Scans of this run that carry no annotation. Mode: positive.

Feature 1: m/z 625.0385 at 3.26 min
Peak m/z     Intensity
331.9514     25
393.9708     36
415.9683     26
455.9890     28
475.9921     50
477.9936     81
540.0057     132
541.0125     30
558.0181     48
621.9313     26
622.0289     999
623.0300     270

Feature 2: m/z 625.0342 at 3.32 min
Peak m/z     Intensity
331.9517     31
393.9702     33
413.9776     24
415.9761     24
455.9863     24
475.9929     35
477.9880     55
540.0067     143
541.0069     28
558.0161     34
622.0274     999
623.0310     279

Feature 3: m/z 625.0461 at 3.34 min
Peak m/z     Intensity
331.9519     21
393.9698     25
413.9710     23
415.9759     31
455.9914     36
475.9968     47
477.9864     81
540.0074     153
541.0125     27
558.0125     59
621.9315     25
622.0286     999
623.0329     256

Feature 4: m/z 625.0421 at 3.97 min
Peak m/z     Intensity
290.9300     22
393.9718     47
413.9790     32
415.9725     26
455.9909     45
475.9962     35
477.9893     60
540.0069     125
558.0147     49
622.0281     999
623.0330     268

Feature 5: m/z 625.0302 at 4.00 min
Peak m/z     Intensity
331.9562     20
393.9701     27
413.9757     33
415.9751     28
455.9890     36
475.9931     50
477.9891     55
478.9802     21
540.0086     181
541.0092     28
558.0129     49
622.0300     999
623.0338     284

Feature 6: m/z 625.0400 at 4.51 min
Peak m/z     Intensity
393.9713     45
413.9800     26
415.9740     22
475.9960     35
477.9865     50
540.0042     147
558.0186     47
622.0281     999
623.0325     262

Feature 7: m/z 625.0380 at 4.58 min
Peak m/z     Intensity
331.9500     23
354.9407     22
393.9698     45
413.9841     28
415.9774     35
455.9861     27
475.9862     29
477.9915     61
478.9788     21
540.0066     155
541.0086     49
558.0186     37
622.0275     999
623.0315     253

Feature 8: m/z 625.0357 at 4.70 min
Peak m/z     Intensity
351.9579     30
393.9751     28
413.9745     26
415.9693     22
455.9911     33
477.9878     76
540.0057     158
541.0015     24
558.0186     35
622.0283     999
623.0319     347

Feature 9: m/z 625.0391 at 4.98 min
Peak m/z     Intensity
125.9887     26
290.9306     23
331.9514     26
393.9659     58
413.9770     30
415.9710     23
455.9840     42
475.9893     20
477.9890     62
478.9876     22
540.0059     119
541.0102     29
558.0169     65
622.0294     999
623.0329     276

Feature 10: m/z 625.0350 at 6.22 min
Peak m/z     Intensity
269.9330     24
393.9706     59
413.9777     42
415.9691     26
455.9868     25
475.9952     24
477.9945     58
540.0058     119
541.0102     49
558.0164     40
622.0308     999
623.0310     297

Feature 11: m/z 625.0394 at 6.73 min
Peak m/z     Intensity
331.9546     23
455.9786     35
475.9920     31
477.9904     51
540.0096     108
541.0059     25
558.0173     30
622.0280     999
623.0322     295

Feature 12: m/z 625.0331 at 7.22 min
Peak m/z     Intensity
248.9819     25
269.9334     21
274.9300     21
290.9402     20
331.9558     22
353.9551     26
373.9654     21
393.9720     62
411.9785     21
413.9782     60
415.9734     34
455.9875     41
475.9943     37
477.9995     57
540.0063     201
541.0056     50
558.0132     49
622.0275     999
623.0335     271

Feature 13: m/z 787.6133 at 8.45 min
Peak m/z     Intensity
133.0876     116
145.1225     66
184.0745     999
185.0744     143
352.0948     71
577.3099     57
630.6077     55
666.4274     59
787.6047     63

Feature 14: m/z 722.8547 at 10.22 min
Peak m/z     Intensity
87.0426      142
99.0784      228
108.0857     230
115.0757     376
117.0906     999
118.0929     84
137.1041     64
147.1014     130
157.1211     221
159.1392     141
166.1324     60
173.1120     75
175.1331     877
176.1364     155
177.1127     61
190.8990     69
191.1218     104
215.1601     63
231.1599     64
233.1746     858
234.1766     125
291.1898     58
291.2187     161
292.2193     78
309.2278     77
349.2580     165
367.2715     105
425.3098     107

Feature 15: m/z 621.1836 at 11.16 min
Peak m/z     Intensity
132.9910     759
134.9995     537
175.0314     574
176.0585     999
196.8486     527
200.9730     546
256.8185     527
350.9609     555
374.7325     537
449.2567     870

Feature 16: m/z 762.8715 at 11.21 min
Peak m/z     Intensity
99.0781      444
117.0902     599
157.1219     544
175.1343     555
186.1243     906
215.1480     721
228.8169     376
233.1748     391
244.1642     779
247.8295     433
267.1758     652
273.1853     768
306.1994     417
313.1978     430
380.2465     817
409.2639     768
409.7698     468
438.2871     735
447.2962     363
467.3071     999
467.8079     580
496.3304     668
525.3516     534
554.3670     361
563.3828     459
621.4087     370
679.4717     414
737.4933     543

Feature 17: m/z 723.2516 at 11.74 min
Peak m/z     Intensity
158.9578     73
164.9332     62
216.9217     162
218.9144     88
226.9478     94
294.9330     58
334.8118     59
343.1765     51
449.1142     66
543.7156     67
654.9511     50
662.1533     57
685.4313     999
686.3796     80
686.4390     275
703.4678     67

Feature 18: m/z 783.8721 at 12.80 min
Peak m/z     Intensity
117.0904     213
157.1219     300
175.1319     253
186.1220     286
215.1407     311
215.1643     117
233.1726     198
244.1643     403
267.1818     135
273.1856     242
286.8656     128
302.2079     141
331.2267     180
380.2379     110
389.2623     212
409.2618     246
438.2845     270
447.2878     126
467.3233     228
496.3360     141
496.8306     135
505.3419     209
525.8546     137
563.3940     123
621.4281     139
679.4619     195
737.5009     215
783.8773     999

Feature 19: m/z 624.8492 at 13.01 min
Peak m/z     Intensity
90.9754      90
129.9881     58
132.9783     68
135.0026     183
137.0588     43
156.9946     43
158.9623     194
162.0481     73
176.0651     197
212.9196     47
216.9212     449
218.9162     127
222.9815     44
226.9492     590
265.9584     42
312.0403     50
352.8935     76
413.9689     54
415.9703     52
418.9902     62
441.9416     47
456.0023     82
477.9943     57
540.0086     69
558.0193     50
621.9670     72
622.0319     999
623.0259     253

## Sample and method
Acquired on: maXis
Study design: Mouse fecal samples were collected longitudinally before and after antibiotic treatment, with mice gavaged with different bile acids. The design follows each mouse over time: pre-antibiotic, during treatment, and recovery.
This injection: run type: blank; method: maXis qTOF, LC-MS/MS
Project: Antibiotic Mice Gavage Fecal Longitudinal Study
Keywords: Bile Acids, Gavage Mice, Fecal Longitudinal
